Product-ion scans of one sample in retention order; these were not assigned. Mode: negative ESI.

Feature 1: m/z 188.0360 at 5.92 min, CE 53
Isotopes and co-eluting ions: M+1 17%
65.9986,"6.5"; 91.9758,"7.4"; 133.0919,"7.1"; 144.0467,"100.0"

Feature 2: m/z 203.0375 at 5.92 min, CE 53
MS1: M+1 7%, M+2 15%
68.4722,"30.3"; 86.2354,"31.7"; 88.0409,"100.0"; 88.0460,"30.9"; 88.9487,"28.2"; 96.6633,"32.5"

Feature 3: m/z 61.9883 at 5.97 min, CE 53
61.9882,"100.0"

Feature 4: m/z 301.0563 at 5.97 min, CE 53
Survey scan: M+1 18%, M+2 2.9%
59.0138,"59.5"; 71.0141,"47.3"; 123.1533,"50.0"; 207.2112,"54.0"; 301.0555,"100.0"

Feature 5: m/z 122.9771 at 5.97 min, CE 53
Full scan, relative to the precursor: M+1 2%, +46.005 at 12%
57.9885,"5.2"; 79.9578,"100.0"; 91.9765,"7.7"; 94.9819,"14.0"; 122.9767,"15.0"

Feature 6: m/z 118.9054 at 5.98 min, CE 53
72.9932,"100.0"; 73.0295,"14.8"; 75.0089,"60.3"; 91.9727,"19.7"

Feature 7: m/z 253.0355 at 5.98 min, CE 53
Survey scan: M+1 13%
58.2814,"84.0"; 61.9403,"84.6"; 68.5507,"85.2"; 239.6395,"100.0"

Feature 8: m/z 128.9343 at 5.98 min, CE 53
53.4118,"74.1"; 54.2918,"100.0"; 58.0933,"83.9"; 67.1627,"81.0"

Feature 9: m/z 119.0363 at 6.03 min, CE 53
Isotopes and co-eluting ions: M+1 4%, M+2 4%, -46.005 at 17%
57.0343,"6.3"; 72.9933,"69.8"; 73.0297,"13.3"; 75.0091,"40.8"; 119.0365,"100.0"

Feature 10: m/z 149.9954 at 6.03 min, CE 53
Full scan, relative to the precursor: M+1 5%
53.9750,"54.2"; 68.0249,"62.1"; 106.0060,"77.8"; 149.9953,"100.0"

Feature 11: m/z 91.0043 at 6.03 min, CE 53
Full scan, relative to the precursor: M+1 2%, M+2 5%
76.7976,"98.3"; 85.1056,"100.0"; 88.3022,"83.5"

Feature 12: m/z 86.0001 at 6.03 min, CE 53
80.1207,"14.8"; 86.0001,"100.0"

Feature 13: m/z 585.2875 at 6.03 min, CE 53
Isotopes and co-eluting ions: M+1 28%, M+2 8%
73.9019,"31.0"; 91.9710,"37.2"; 91.9763,"100.0"; 438.6649,"35.9"; 498.7686,"39.6"

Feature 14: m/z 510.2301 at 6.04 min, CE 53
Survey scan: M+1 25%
79.9576,"68.8"; 91.9758,"100.0"; 99.9829,"51.0"; 165.2014,"51.9"; 411.9926,"60.5"; 446.3062,"52.2"

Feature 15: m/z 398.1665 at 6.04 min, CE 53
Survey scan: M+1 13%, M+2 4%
51.8973,"61.6"; 54.0529,"66.0"; 55.0575,"68.0"; 58.8901,"63.3"; 65.9962,"89.6"; 79.9781,"78.8";
144.9541,"93.6"; 165.9981,"100.0"

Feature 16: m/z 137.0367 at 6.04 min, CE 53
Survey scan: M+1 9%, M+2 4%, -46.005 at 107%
53.0399,"25.5"; 61.9038,"26.2"; 80.8877,"25.9"; 93.0353,"45.7"; 94.0307,"100.0"; 137.0368,"67.2"

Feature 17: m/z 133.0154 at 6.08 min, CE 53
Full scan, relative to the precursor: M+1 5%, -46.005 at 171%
71.0138,"87.5"; 72.9932,"28.5"; 91.9762,"15.8"; 115.0049,"100.0"; 133.0156,"39.8"

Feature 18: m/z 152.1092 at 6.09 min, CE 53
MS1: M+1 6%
55.9207,"78.0"; 81.0052,"94.8"; 126.1484,"100.0"; 143.1501,"92.2"

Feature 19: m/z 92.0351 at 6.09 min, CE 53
72.0780,"25.1"; 92.0352,"100.0"

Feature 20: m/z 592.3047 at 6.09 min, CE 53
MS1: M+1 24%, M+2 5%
52.9335,"48.8"; 53.0116,"51.4"; 55.9739,"50.7"; 109.8781,"70.2"; 206.9617,"59.1"; 292.1398,"100.0";
583.2800,"69.1"

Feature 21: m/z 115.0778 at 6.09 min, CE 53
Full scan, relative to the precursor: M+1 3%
50.6103,"76.6"; 50.8513,"76.2"; 63.4530,"77.2"; 69.0019,"97.2"; 105.4517,"100.0"

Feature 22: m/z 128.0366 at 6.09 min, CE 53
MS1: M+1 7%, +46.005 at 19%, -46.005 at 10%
50.9234,"33.4"; 54.0844,"39.0"; 63.9393,"40.2"; 77.1030,"38.9"; 120.9853,"49.9"; 128.0367,"100.0"

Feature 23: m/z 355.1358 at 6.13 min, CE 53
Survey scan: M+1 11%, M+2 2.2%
61.9883,"100.0"; 81.9372,"2.9"; 85.9138,"2.9"; 99.9534,"2.9"; 128.0427,"3.7"; 217.0586,"3.8";
245.0759,"3.4"; 292.1399,"5.7"; 299.3580,"3.8"

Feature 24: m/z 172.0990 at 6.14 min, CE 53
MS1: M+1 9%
71.0139,"13.7"; 76.0575,"10.1"; 104.1272,"11.7"; 110.0988,"100.0"; 115.0778,"74.3"; 172.0990,"24.5"

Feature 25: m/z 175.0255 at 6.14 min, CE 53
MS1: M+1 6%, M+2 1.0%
77.9066,"14.7"; 82.0218,"13.8"; 87.0093,"100.0"; 157.8879,"16.2"

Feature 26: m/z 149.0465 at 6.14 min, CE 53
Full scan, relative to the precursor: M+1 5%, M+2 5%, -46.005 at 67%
71.0140,"36.4"; 73.0296,"28.9"; 75.0091,"27.0"; 89.0250,"100.0"; 149.0471,"55.9"

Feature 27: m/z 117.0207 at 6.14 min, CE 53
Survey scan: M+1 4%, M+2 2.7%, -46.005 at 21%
73.0297,"89.1"; 86.0804,"19.4"; 99.9270,"100.0"

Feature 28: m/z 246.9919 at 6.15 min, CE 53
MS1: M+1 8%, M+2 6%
57.9319,"5.5"; 91.9761,"14.8"; 95.0518,"6.4"; 122.0387,"7.6"; 123.0464,"100.0"; 124.9835,"5.9";
192.2057,"8.3"; 203.0016,"10.2"; 246.9921,"17.5"

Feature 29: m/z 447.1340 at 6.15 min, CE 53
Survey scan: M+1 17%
78.9594,"100.0"; 91.9745,"8.7"; 149.0020,"15.6"; 205.8337,"4.9"; 206.0973,"5.2"; 447.1355,"42.8"

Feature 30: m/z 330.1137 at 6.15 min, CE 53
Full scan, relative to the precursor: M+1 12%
57.0416,"58.2"; 81.0925,"78.7"; 85.9885,"66.5"; 91.9752,"100.0"; 92.9862,"81.5"; 115.9841,"78.1";
220.1400,"71.9"; 309.3517,"86.9"

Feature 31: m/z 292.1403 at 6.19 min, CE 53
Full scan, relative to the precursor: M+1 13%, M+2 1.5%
59.0136,"82.3"; 94.9269,"71.9"; 96.9607,"82.6"; 165.1915,"66.7"; 173.1036,"100.0"; 178.1346,"64.7";
235.9568,"63.6"; 256.1610,"72.6"

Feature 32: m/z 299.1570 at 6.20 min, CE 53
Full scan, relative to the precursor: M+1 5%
51.0040,"80.0"; 52.9725,"96.3"; 88.8629,"93.2"; 90.0662,"97.3"; 116.1125,"83.4"; 137.1061,"100.0"

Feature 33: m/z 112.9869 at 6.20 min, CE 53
55.8939,"19.8"; 68.9959,"100.0"; 79.0325,"29.8"; 91.9748,"23.2"

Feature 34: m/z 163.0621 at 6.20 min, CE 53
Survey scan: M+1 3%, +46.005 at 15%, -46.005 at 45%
51.9424,"65.4"; 57.2287,"87.1"; 59.0207,"71.9"; 73.2677,"93.3"; 115.1654,"81.8"; 140.1072,"88.5";
146.4335,"100.0"

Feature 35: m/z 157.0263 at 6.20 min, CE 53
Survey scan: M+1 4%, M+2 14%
54.0409,"73.4"; 61.0022,"79.8"; 70.0931,"67.6"; 91.9723,"83.9"; 113.0367,"100.0"

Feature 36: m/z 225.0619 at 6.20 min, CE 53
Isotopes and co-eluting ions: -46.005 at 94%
50.4997,"77.1"; 59.5269,"93.7"; 62.0097,"86.6"; 62.8938,"91.3"; 62.9818,"88.9"; 75.7063,"87.1";
79.2309,"87.5"; 80.2066,"100.0"; 80.7625,"82.2"; 81.5470,"91.1"; 206.5393,"96.6"

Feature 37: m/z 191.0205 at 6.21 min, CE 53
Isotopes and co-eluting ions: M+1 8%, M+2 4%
120.6065,"99.5"; 122.7761,"84.9"; 133.2254,"100.0"; 155.1265,"89.5"; 156.2450,"86.0"

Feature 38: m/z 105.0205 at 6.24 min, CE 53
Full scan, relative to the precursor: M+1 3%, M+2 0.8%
59.0137,"12.0"; 72.9933,"42.2"; 75.0089,"28.2"; 105.0206,"100.0"

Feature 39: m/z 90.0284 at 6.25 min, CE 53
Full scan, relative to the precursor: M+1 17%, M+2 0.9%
61.5853,"3.9"; 69.6967,"5.7"; 75.9042,"4.6"; 79.2223,"4.1"; 85.2345,"4.6"; 90.0284,"100.0"

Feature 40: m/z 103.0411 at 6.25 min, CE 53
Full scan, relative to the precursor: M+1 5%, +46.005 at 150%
57.0343,"90.7"; 59.0137,"77.1"; 73.0296,"40.1"; 86.9963,"32.3"; 91.9722,"53.6"; 96.9120,"34.1";
103.0414,"100.0"

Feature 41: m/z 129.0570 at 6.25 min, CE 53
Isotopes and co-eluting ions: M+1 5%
53.7129,"85.8"; 60.2883,"70.5"; 71.7103,"86.1"; 106.7206,"100.0"; 117.2833,"84.5"

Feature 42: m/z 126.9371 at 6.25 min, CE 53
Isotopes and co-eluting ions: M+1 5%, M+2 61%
51.1439,"47.2"; 52.7801,"62.1"; 55.7739,"57.7"; 77.9158,"53.6"; 91.9740,"100.0"; 97.1487,"60.0"

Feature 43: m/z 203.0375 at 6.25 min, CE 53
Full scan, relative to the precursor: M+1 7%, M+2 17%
50.9854,"10.3"; 115.0222,"100.0"; 168.2202,"12.1"; 203.0377,"52.0"

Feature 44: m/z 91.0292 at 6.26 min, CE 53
51.3509,"30.4"; 63.6359,"31.1"; 79.3679,"34.5"; 84.5113,"37.1"; 91.0294,"100.0"

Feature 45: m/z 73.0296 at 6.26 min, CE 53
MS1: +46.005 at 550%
61.5588,"30.0"; 62.5698,"32.8"; 62.9273,"32.0"; 73.0296,"100.0"

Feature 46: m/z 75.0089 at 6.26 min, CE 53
54.2446,"17.9"; 65.3820,"19.3"; 75.0090,"100.0"

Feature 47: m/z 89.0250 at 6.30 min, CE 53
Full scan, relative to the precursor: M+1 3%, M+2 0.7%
71.0140,"2.6"; 87.0094,"2.2"; 89.0250,"100.0"

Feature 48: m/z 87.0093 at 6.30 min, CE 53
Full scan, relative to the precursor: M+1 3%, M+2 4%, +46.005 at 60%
55.5766,"27.7"; 56.8351,"30.5"; 59.3063,"31.7"; 59.6781,"28.4"; 75.9324,"30.5"; 87.0093,"100.0"

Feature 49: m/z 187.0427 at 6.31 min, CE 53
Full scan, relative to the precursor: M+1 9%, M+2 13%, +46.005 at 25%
66.0100,"19.0"; 85.9167,"17.2"; 115.0227,"100.0"; 120.8338,"21.5"; 187.0430,"40.8"

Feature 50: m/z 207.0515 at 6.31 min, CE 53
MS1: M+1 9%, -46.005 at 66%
50.0637,"53.4"; 73.0298,"74.3"; 79.9576,"100.0"; 87.0089,"78.7"; 122.0603,"74.7"; 160.8176,"67.1"

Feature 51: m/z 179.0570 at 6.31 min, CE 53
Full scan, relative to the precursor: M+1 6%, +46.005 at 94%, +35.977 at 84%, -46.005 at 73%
57.9754,"100.0"; 112.9021,"79.1"; 142.1043,"80.1"; 144.0568,"79.8"; 169.0824,"80.3"

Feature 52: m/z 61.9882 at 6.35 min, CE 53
61.9882,"100.0"

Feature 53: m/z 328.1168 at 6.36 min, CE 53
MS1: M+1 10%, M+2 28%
79.0914,"36.8"; 91.9751,"100.0"; 102.0750,"50.1"; 118.0880,"43.9"

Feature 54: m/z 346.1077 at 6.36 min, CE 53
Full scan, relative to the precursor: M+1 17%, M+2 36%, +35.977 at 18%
82.0302,"45.8"; 187.9323,"28.9"; 282.7427,"34.8"; 346.1077,"100.0"

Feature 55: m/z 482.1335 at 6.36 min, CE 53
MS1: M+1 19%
88.9452,"53.3"; 91.9755,"61.6"; 108.0229,"100.0"; 193.0850,"46.0"; 425.1454,"52.1"

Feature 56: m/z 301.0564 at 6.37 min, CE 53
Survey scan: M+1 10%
64.3610,"76.2"; 69.7870,"65.1"; 82.4338,"76.8"; 91.7604,"82.0"; 91.9752,"100.0"; 92.2107,"75.6";
126.8113,"76.4"; 131.8137,"78.4"; 138.1123,"79.6"; 156.8216,"97.1"

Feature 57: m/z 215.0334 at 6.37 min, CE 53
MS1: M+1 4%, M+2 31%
84.9729,"59.8"; 91.9767,"100.0"; 130.9935,"79.7"; 141.9364,"74.0"; 171.1649,"75.2"

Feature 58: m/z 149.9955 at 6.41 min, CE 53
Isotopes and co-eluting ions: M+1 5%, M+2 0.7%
50.8761,"50.0"; 51.1760,"63.3"; 53.5424,"50.5"; 63.4617,"57.1"; 88.0581,"61.1"; 106.0059,"84.4";
149.9968,"100.0"

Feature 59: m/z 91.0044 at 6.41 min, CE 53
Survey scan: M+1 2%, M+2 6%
83.1290,"100.0"

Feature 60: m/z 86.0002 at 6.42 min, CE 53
52.9052,"21.4"; 55.3907,"21.2"; 68.8082,"23.0"; 72.1883,"27.7"; 73.5382,"24.7"; 86.0002,"100.0"

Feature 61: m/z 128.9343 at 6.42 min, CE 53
59.0602,"81.6"; 71.9389,"83.4"; 73.6060,"92.6"; 82.4950,"95.2"; 99.5885,"96.5"; 102.8927,"100.0"

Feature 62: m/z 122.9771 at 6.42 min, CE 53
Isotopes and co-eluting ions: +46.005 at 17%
50.2312,"8.2"; 63.3925,"7.9"; 79.9577,"100.0"; 82.5287,"10.5"; 84.1672,"9.5"; 90.8566,"9.9";
94.4222,"11.4"; 94.4484,"10.0"; 94.9818,"20.6"; 122.9770,"26.2"

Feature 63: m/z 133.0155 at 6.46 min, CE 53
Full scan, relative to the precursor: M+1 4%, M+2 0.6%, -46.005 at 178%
65.0308,"6.0"; 71.0139,"63.3"; 72.9933,"22.9"; 115.0050,"100.0"; 133.0156,"37.0"

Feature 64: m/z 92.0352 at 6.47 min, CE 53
53.9995,"15.3"; 60.9062,"15.0"; 61.9722,"17.2"; 64.0341,"16.7"; 71.9119,"17.3"; 74.0483,"15.9";
76.9727,"15.0"; 77.8942,"17.3"; 78.0281,"14.6"; 79.0615,"16.3"; 83.9351,"18.1"; 84.9540,"19.0";
90.0817,"17.9"; 92.0353,"100.0"

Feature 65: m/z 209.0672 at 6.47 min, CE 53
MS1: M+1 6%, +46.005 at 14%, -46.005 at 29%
60.7622,"35.8"; 73.7155,"41.1"; 81.3306,"46.7"; 89.4199,"53.7"; 91.9745,"100.0"; 104.9776,"43.9";
121.1906,"39.6"; 158.3632,"43.3"; 166.3349,"42.1"; 174.6745,"45.0"

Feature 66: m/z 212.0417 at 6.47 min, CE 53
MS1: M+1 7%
91.9728,"100.0"; 91.9776,"80.9"; 103.0790,"62.6"; 112.1446,"60.6"

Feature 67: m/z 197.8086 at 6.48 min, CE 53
56.8053,"42.2"; 59.8758,"38.4"; 63.1228,"49.0"; 63.6201,"40.5"; 63.8033,"37.5"; 84.3793,"44.1";
88.5641,"41.9"; 117.3600,"57.4"; 141.1698,"49.5"; 162.8402,"100.0"; 166.7988,"61.8"; 173.2712,"50.8"

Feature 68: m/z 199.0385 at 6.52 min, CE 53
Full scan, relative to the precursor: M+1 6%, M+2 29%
52.3998,"74.4"; 61.1578,"82.9"; 72.3151,"94.5"; 80.2258,"81.2"; 98.0877,"91.4"; 103.7984,"78.5";
111.1176,"100.0"; 121.4541,"90.4"; 144.4638,"86.7"; 165.0663,"93.3"

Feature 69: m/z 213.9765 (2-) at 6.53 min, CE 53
79.9578,"100.0"; 85.4285,"21.3"; 89.8071,"23.0"; 117.0361,"52.9"; 134.0208,"89.8"; 144.2681,"26.3";
149.5215,"27.4"; 153.1772,"26.3"; 173.9979,"46.4"; 181.9022,"25.9"; 268.0356,"46.4"; 274.5326,"23.7"

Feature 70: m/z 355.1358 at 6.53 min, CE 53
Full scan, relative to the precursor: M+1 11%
56.9275,"23.0"; 61.9883,"100.0"; 118.9596,"23.7"; 185.0806,"23.3"; 186.8393,"24.7"; 226.0532,"28.3"

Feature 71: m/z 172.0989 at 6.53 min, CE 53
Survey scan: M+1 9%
50.9357,"23.5"; 52.9758,"29.4"; 110.0990,"100.0"; 115.0782,"42.1"

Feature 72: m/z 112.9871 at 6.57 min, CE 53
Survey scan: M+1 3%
50.9706,"21.7"; 51.3991,"21.2"; 68.9959,"100.0"; 80.2880,"22.6"; 83.1711,"28.6"; 107.7857,"28.9"

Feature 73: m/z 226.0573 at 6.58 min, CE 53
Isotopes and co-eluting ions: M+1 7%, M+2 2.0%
61.9883,"100.0"; 89.0284,"21.8"; 139.1728,"20.8"; 222.9812,"24.9"

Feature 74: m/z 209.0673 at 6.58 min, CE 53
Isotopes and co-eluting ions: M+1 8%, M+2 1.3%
52.4804,"62.4"; 53.9050,"55.7"; 54.4507,"50.8"; 54.4824,"52.2"; 57.3939,"60.5"; 73.6978,"75.6";
74.4197,"54.1"; 79.9577,"100.0"; 91.9755,"80.7"; 104.5930,"69.7"; 105.2906,"62.9"; 119.3279,"62.9";
121.2597,"72.0"; 184.5824,"61.5"

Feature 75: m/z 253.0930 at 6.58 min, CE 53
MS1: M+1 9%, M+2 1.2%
56.4892,"81.0"; 61.2240,"83.8"; 67.9874,"82.8"; 91.9736,"100.0"; 105.7740,"83.6"; 197.2274,"87.3"

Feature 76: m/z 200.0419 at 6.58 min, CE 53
51.7907,"47.1"; 55.5938,"52.2"; 81.8402,"49.8"; 91.9745,"100.0"; 108.1813,"53.3"; 150.3211,"58.8";
179.5848,"56.2"

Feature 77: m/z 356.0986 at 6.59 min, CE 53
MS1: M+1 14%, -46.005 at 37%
59.0139,"7.9"; 59.0464,"6.4"; 91.9720,"10.8"; 91.9765,"14.5"; 113.0258,"10.0"; 122.0262,"100.0";
123.0343,"45.4"; 138.0575,"46.2"; 208.0953,"8.4"; 314.2655,"8.5"; 356.0983,"35.0"

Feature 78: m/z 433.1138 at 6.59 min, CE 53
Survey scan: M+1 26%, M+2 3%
59.0136,"12.8"; 71.0142,"27.7"; 71.0690,"13.7"; 85.0300,"14.1"; 91.9734,"27.8"; 100.9292,"15.4";
108.0231,"25.4"; 109.0308,"20.8"; 257.0836,"41.0"; 306.8945,"13.2"; 342.4253,"16.0"; 426.7706,"16.1";
433.1147,"100.0"

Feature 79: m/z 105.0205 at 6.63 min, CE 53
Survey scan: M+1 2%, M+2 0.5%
59.0138,"16.5"; 72.9933,"41.9"; 75.0090,"27.5"; 105.0206,"100.0"

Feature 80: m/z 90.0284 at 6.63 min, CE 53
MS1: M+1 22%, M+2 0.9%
50.3257,"4.6"; 62.4674,"5.2"; 90.0285,"100.0"

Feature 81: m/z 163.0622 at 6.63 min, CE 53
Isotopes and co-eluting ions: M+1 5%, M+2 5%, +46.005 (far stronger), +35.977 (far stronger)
66.0097,"35.0"; 79.9578,"70.5"; 106.0297,"100.0"; 142.8225,"14.9"; 147.0332,"16.6"; 149.0361,"14.5"

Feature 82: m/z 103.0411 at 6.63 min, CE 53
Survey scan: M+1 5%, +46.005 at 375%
57.0343,"100.0"; 59.0136,"69.8"; 73.0299,"27.3"; 85.9683,"26.9"; 91.9737,"44.2"; 103.0412,"88.6"

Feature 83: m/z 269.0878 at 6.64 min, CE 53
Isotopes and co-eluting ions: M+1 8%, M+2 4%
88.0689,"31.3"; 90.0302,"34.1"; 91.9743,"100.0"; 101.0940,"30.7"; 105.0205,"40.6"; 168.8043,"30.2";
193.0999,"35.1"; 249.0750,"40.0"

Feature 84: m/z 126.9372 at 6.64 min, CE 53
51.0093,"42.0"; 82.9465,"100.0"; 118.0624,"40.7"

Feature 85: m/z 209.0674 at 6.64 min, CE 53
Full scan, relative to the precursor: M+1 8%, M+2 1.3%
50.8332,"61.1"; 75.2629,"70.0"; 76.8926,"63.0"; 116.7205,"86.7"; 128.9787,"79.2"; 156.7574,"100.0"

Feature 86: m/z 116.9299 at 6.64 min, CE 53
52.0636,"7.3"; 73.0297,"41.7"; 99.9268,"100.0"; 116.9299,"73.1"

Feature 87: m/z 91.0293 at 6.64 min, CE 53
54.9690,"22.2"; 62.9948,"22.6"; 63.9689,"23.6"; 65.0243,"23.7"; 68.0442,"24.7"; 77.8747,"25.8";
78.9745,"29.2"; 88.9799,"22.2"; 91.0295,"100.0"

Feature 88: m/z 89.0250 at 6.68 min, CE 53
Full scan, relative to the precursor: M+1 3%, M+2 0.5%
71.0139,"3.4"; 87.0094,"1.8"; 89.0252,"100.0"

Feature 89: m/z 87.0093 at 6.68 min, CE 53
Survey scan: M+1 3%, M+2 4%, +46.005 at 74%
64.3192,"18.1"; 76.0403,"21.8"; 87.0092,"100.0"

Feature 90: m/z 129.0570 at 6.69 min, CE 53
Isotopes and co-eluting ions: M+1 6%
51.9505,"43.9"; 57.0489,"46.0"; 64.4413,"41.7"; 79.4824,"49.7"; 81.5274,"46.4"; 84.9439,"100.0";
105.7420,"48.6"

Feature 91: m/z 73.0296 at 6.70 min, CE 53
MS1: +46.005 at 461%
70.3242,"23.9"; 73.0296,"100.0"

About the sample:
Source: Rattus norvegicus
Instrument: Thermo Q Exactive Orbitrap
Time: 3 weeks treatment
Dose: 15 mg/kg/day
Treatment: fluoxetine
Material: serum
Health: control (group housed)
This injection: group: Control
Dataset: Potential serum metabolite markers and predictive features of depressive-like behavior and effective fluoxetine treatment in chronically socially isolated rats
